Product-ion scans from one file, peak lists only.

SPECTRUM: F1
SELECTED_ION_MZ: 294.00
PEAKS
64.000;67, 90.000;37, 147.000;100, 189.000;7, 213.000;35, 244.000;35
$$$$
